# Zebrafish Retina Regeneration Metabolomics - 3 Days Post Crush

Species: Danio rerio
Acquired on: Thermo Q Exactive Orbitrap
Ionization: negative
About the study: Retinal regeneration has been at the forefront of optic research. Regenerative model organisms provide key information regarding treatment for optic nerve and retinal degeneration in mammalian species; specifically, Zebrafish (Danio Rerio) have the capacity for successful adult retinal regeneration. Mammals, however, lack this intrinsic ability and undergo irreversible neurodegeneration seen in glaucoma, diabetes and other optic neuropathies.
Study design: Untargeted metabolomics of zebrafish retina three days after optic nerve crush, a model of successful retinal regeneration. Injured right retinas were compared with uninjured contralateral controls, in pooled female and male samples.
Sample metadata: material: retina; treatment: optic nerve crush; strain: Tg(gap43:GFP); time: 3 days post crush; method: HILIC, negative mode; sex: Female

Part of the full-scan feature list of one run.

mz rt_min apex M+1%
101.023 8.23 4.5e5 -
196.904 8.23 1.5e5 -
424.924 8.23 1.2e5 -
240.052 8.25 3.4e5 12
422.089 8.25 2.6e5 -
404.132 8.25 1.6e5 -
426.924 8.25 1.3e5 -
579.028 8.26 1.6e6 15
321.066 8.26 1.3e6 13
140.011 8.26 6.9e5 -
289.011 8.26 5.2e5 -
300.001 8.26 4.7e5 -
402.996 8.26 4.3e5 -
175.024 8.26 2.6e5 -
113.023 8.28 2.7e5 -
263.042 8.28 2.1e5 -
101.023 8.32 4.4e5 -
171.029 8.32 3.0e5 -
149.045 8.32 1.3e5 -
305.996 8.32 1.1e5 -
226.996 8.32 1.1e5 -
165.040 8.33 1.4e6 -
105.018 8.33 6.7e5 -
277.102 8.33 3.6e5 -
328.028 8.33 2.2e5 -
271.082 8.33 1.1e5 -
136.107 8.35 8.8e5 -
136.099 8.35 6.9e5 -
261.128 8.35 4.7e5 -
299.084 8.35 2.8e5 -
131.034 8.35 2.0e5 -
180.121 8.35 1.4e5 -
173.104 8.37 2.2e6 7
178.121 8.37 5.2e5 -
359.257 8.37 1.5e5 -
353.091 8.37 1.2e5 -
292.947 8.39 3.1e5 -
827.270 8.42 6.3e5 40
158.938 8.44 2.1e6 -
117.018 8.44 6.2e5 -
